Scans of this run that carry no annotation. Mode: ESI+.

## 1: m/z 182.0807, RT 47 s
89.939=1009 122.055=193 131.963=594 141.919=653 156.142=490 159.936=549 159.974=2522 165.100=698 165.124=1068 177.980=934 182.078=10000

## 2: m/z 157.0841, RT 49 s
97.028=887 99.045=2367 139.025=710 152.130=1893 157.083=10000

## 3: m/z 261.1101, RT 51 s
115.043=1138 158.090=1041 158.136=1622 163.020=1235 167.020=1017 173.964=315 202.042=1259 203.029=1647 227.101=847 231.081=969 245.097=896 245.226=1138 261.108=10000

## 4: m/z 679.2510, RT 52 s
195.095=504 337.106=4836 338.106=1190 339.112=458 365.137=10000 366.039=427 366.080=549 366.135=1578 395.078=504 635.899=511

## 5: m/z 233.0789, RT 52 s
85.002=156 85.027=174 141.053=270 173.080=288 179.104=174 188.133=312 215.032=252 228.003=294 233.079=10000

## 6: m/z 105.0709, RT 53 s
103.056=854 105.072=10000

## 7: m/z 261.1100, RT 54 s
182.923=885 236.745=464 242.885=1836 243.147=752 250.062=641 261.106=10000

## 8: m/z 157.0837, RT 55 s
97.106=495 137.025=1675 157.083=10000

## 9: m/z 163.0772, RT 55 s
89.037=835 105.033=3699 122.073=994 149.945=1232 163.075=10000

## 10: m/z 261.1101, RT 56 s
154.102=10000 162.028=7969 190.988=7249 196.036=3913 207.133=6957 224.128=6957

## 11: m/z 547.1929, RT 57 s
211.210=403 231.085=797 231.883=679 233.079=1545 234.090=935 239.000=699 269.066=551 307.999=443 337.041=1466 337.104=10000 338.030=895 338.105=4646 339.085=443 345.149=532 357.212=837 388.942=591 395.184=463 403.052=551 502.277=453 511.180=423 527.129=571

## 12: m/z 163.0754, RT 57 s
105.033=4377 163.075=10000

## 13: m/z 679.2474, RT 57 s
337.006=428 337.100=3259 338.103=826 365.070=822 365.139=10000 366.139=1426

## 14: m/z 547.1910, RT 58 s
233.077=1168 234.067=455 241.010=432 337.104=10000 338.110=2312 339.103=864 501.011=531

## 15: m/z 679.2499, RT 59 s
243.095=499 336.983=457 337.104=4958 338.116=1365 365.138=10000 366.019=464 366.081=408 366.143=2074 367.145=584 395.125=408

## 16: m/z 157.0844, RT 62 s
97.066=1412 110.058=1069 110.109=515 137.021=1355 157.084=10000

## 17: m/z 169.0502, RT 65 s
125.052=1854 169.049=10000

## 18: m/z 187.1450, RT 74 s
81.060=1735 86.095=1908 128.108=1705 141.911=1387 142.124=1011 145.044=1705 145.134=983 152.083=1387 153.018=1995 157.029=1214 163.088=1416 171.063=1387 187.146=10000

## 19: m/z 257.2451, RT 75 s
95.087=1654 103.078=2256 163.070=1354 164.078=1730 218.184=1466 220.211=1504 239.130=1766 257.248=10000

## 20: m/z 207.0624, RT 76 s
105.039=6859 146.062=10000 150.077=3288 162.087=8717 171.069=1858

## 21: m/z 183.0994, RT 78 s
105.028=337 113.892=264 141.942=271 141.964=574 159.936=290 159.949=218 159.970=1089 167.102=396 177.966=191 183.099=10000

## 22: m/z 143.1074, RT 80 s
97.057=1367 97.092=1094 122.020=2305 125.073=2422 125.100=10000 126.093=1562 139.984=1719

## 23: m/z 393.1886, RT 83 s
181.086=668 183.093=751 195.124=1002 203.070=1252 218.043=868 222.080=985 233.079=10000 234.089=1886 234.842=451 235.024=501 235.063=734 239.017=1002 239.092=684 253.134=985 259.185=651 271.026=651 311.158=501 359.176=634 391.122=868 391.203=751

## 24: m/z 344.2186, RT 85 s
105.014=484 105.038=820 163.073=5278 164.083=1296 183.098=10000 184.117=429 256.186=453 280.059=453

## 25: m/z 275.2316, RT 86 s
86.087=2698 198.174=2158 229.019=2573 231.061=2075 273.220=706 275.234=10000

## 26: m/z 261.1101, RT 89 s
121.088=665 139.059=665 149.061=812 168.017=974 181.053=617 222.075=714 245.083=665 247.089=763 256.167=584 261.109=10000

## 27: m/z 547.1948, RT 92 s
233.048=557 233.078=2037 234.078=557 337.101=10000 338.108=2834 339.106=863

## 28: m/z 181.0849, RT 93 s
122.101=1097 139.964=1403 145.125=485 147.086=408 159.973=1071 181.081=10000

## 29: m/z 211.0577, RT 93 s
99.079=1893 105.014=2281 105.033=9370 110.131=437 149.007=1116 149.055=5825 182.076=2549 199.063=1068 211.057=10000

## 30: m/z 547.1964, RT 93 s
233.028=564 233.083=1439 337.104=10000 338.111=2527 341.013=411 385.091=441

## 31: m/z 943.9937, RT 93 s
237.061=1455 337.108=646 338.927=222 397.952=525 417.175=768 427.157=505 437.931=687 447.044=545 447.895=364 454.895=646 511.080=889 556.819=748 565.899=667 608.791=970 648.230=404 678.019=646 683.339=626 689.326=828 769.972=444 787.951=748 829.123=1172 847.060=788 902.010=586 943.994=10000

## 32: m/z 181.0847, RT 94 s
93.071=549 109.095=1401 135.127=1483 137.141=1758 159.953=1154 174.943=1456 181.081=10000

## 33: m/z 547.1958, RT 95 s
233.015=406 233.081=1394 337.058=1456 337.105=10000 338.097=1646

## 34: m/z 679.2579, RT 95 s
337.107=6313 338.093=621 338.115=1108 365.135=10000 366.140=2439

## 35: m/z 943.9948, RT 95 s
217.032=7858 233.079=5000 285.263=2715 316.012=10000 432.111=4288 501.064=3000 505.147=2715 545.935=8431 584.050=4142 612.953=5142 673.033=5000 789.489=7858 900.917=5715 902.019=4573 928.977=3000 930.035=4715 941.319=5288

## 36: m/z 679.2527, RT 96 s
337.107=7598 338.109=1225 339.112=551 365.069=745 365.137=10000 366.142=3081 367.139=495

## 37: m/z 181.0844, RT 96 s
102.975=3272 153.120=8723 159.985=7270 165.130=8541 176.993=10000

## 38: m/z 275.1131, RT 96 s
196.204=668 198.168=274 213.100=634 213.128=908 217.063=514 231.087=1182 238.173=753 258.209=1489 259.121=599 259.199=839 273.119=428 275.112=10000

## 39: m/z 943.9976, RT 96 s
195.063=769 271.073=787 287.100=1163 319.910=751 321.213=984 337.109=590 338.124=1002 360.034=787 410.207=322 456.994=805 464.059=429 481.262=876 485.039=734 485.095=286 500.194=715 585.610=859 663.135=626 705.977=787 772.194=358 902.047=698 902.969=376 943.995=10000

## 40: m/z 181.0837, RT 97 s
96.952=371 116.983=505 159.968=448 177.983=343 181.083=10000

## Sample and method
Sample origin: Homo sapiens
Mass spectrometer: maXis
Study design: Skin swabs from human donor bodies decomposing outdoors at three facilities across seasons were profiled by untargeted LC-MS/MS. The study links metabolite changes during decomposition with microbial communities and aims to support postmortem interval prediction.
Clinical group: deceased
Treatment: decomposition of donor body outdoors
Material: skin swab
Method: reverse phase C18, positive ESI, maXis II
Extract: 80% methanol
Dataset: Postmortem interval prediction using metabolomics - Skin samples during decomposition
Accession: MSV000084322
